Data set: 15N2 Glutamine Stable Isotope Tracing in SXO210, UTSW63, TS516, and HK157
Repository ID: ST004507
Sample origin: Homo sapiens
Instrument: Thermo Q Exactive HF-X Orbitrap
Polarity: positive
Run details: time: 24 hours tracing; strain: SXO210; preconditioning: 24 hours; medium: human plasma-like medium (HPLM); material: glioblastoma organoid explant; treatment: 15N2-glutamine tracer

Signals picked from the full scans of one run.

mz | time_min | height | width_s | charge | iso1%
172.133 | 7.33 | 7.9e4 | 22 | - | -
170.096 | 7.33 | 6.7e4 | 18 | - | -
396.330 | 7.33 | 3.2e4 | 9 | - | -
338.883 | 7.35 | 1.6e5 | 37 | - | -
81.045 | 7.35 | 1.4e5 | 42 | - | -
333.167 | 7.35 | 1.3e5 | 21 | - | -
148.096 | 7.35 | 9.4e4 | 23 | - | -
72.044 | 7.35 | 7.4e4 | 39 | - | -
143.081 | 7.35 | 7.2e4 | 14 | - | -
391.282 | 7.35 | 5.6e4 | 18 | - | -
332.330 | 7.35 | 5.5e4 | 12 | - | -
188.092 | 7.35 | 5.4e4 | 9 | - | -
185.092 | 7.35 | 5.0e4 | 15 | - | -
193.133 | 7.35 | 4.3e4 | 16 | - | -
115.094 | 7.35 | 4.0e4 | 16 | - | -
123.078 | 7.37 | 1.0e5 | 7 | - | -
124.039 | 7.37 | 7.7e4 | 18 | - | -
385.127 | 7.37 | 7.1e4 | 13 | - | -
482.403 | 7.37 | 3.9e4 | 10 | - | -
125.071 | 7.39 | 5.3e5 | 21 | - | -
84.081 | 7.39 | 7.1e4 | 29 | - | -
118.083 | 7.39 | 6.8e4 | 8 | - | -
82.052 | 7.39 | 6.0e4 | 41 | - | -
215.102 | 7.39 | 5.0e4 | 15 | - | -
153.063 | 7.39 | 4.7e4 | 18 | - | -
198.123 | 7.39 | 4.2e4 | 8 | - | -
344.891 | 7.39 | 4.0e4 | 13 | - | -
542.816 | 7.39 | 3.6e4 | 9 | - | -
166.053 | 7.41 | 1.9e5 | 12 | - | -
136.061 | 7.41 | 1.9e5 | 22 | - | -
176.091 | 7.41 | 1.2e5 | 16 | - | -
212.100 | 7.41 | 1.0e5 | 7 | - | -
224.127 | 7.41 | 8.3e4 | 16 | - | -
76.039 | 7.41 | 7.6e4 | 31 | - | -
140.118 | 7.41 | 6.2e4 | 15 | - | -
127.086 | 7.41 | 5.5e4 | 6 | - | -
118.110 | 7.41 | 5.5e4 | 38 | - | -
212.152 | 7.41 | 4.6e4 | 16 | - | -
123.087 | 7.41 | 4.2e4 | 9 | - | -
73.028 | 7.41 | 3.2e4 | 13 | - | -
100.112 | 7.43 | 1.6e5 | 22 | - | -
92.070 | 7.43 | 1.0e5 | 18 | - | -
113.034 | 7.43 | 8.6e4 | 12 | - | -
297.081 | 7.43 | 8.1e4 | 40 | - | -
245.112 | 7.43 | 5.6e4 | 16 | - | -
196.117 | 7.43 | 3.7e4 | 7 | - | -
238.128 | 7.43 | 3.6e4 | 15 | - | -
284.133 | 7.45 | 1.0e5 | 20 | - | -
239.105 | 7.45 | 6.4e4 | 21 | - | -
160.096 | 7.45 | 5.8e4 | 20 | - | -
112.050 | 7.45 | 4.8e4 | 14 | - | -
112.039 | 7.45 | 3.8e4 | 12 | - | -
121.065 | 7.45 | 3.7e4 | 10 | - | -
164.091 | 7.47 | 2.9e5 | 22 | - | -
250.177 | 7.47 | 1.1e5 | 6 | - | -
200.058 | 7.47 | 9.4e4 | 12 | - | -
175.107 | 7.47 | 7.7e4 | 9 | - | -
208.117 | 7.47 | 7.2e4 | 13 | - | -
383.216 | 7.47 | 6.5e4 | 20 | - | -
254.122 | 7.47 | 4.9e4 | 9 | - | -
228.089 | 7.47 | 4.8e4 | 14 | - | -
206.102 | 7.47 | 4.1e4 | 9 | - | -
150.146 | 7.47 | 3.3e4 | 10 | - | -
126.102 | 7.49 | 7.6e5 | 37 | - | -
252.143 | 7.49 | 5.6e5 | 9 | 1 | 11
166.107 | 7.49 | 2.9e5 | 28 | - | -
132.101 | 7.49 | 2.3e5 | 28 | - | -
89.071 | 7.49 | 1.7e5 | 18 | - | -
116.107 | 7.49 | 6.9e4 | 8 | - | -
165.065 | 7.49 | 5.5e4 | 9 | - | -
484.383 | 7.49 | 5.5e4 | 20 | - | -
175.090 | 7.49 | 5.0e4 | 13 | - | -
321.913 | 7.49 | 4.3e4 | 9 | - | -
207.017 | 7.51 | 8.9e4 | 5 | - | -
247.139 | 7.51 | 8.0e4 | 8 | - | -
465.142 | 7.51 | 7.4e4 | 38 | - | -
257.148 | 7.51 | 5.2e4 | 20 | - | -
372.103 | 7.51 | 5.0e4 | 6 | - | -
421.172 | 7.51 | 4.7e4 | 15 | - | -
313.174 | 7.51 | 4.4e4 | 8 | - | -
100.039 | 7.51 | 4.1e4 | 14 | - | -
190.107 | 7.51 | 4.0e4 | 13 | - | -
114.055 | 7.51 | 3.5e4 | 12 | - | -
174.112 | 7.51 | 3.3e4 | 12 | - | -
95.085 | 7.53 | 7.5e4 | 25 | - | -
244.190 | 7.53 | 7.4e4 | 8 | - | -
517.902 | 7.53 | 3.7e4 | 6 | - | -
122.078 | 7.55 | 2.0e5 | 7 | - | -
146.081 | 7.55 | 9.1e4 | 29 | - | -
518.898 | 7.55 | 7.0e4 | 12 | - | -
534.874 | 7.55 | 4.4e4 | 8 | - | -
114.091 | 7.56 | 6.3e5 | 64 | - | -
96.044 | 7.56 | 1.1e5 | 22 | - | -
128.070 | 7.56 | 1.1e5 | 5 | - | -
320.872 | 7.56 | 1.0e5 | 8 | - | -
190.050 | 7.56 | 7.1e4 | 9 | - | -
337.886 | 7.56 | 6.9e4 | 3 | - | -
103.955 | 7.56 | 5.9e4 | 10 | - | -
248.058 | 7.58 | 1.8e5 | 99 | - | -
322.909 | 7.58 | 1.7e5 | 32 | - | -
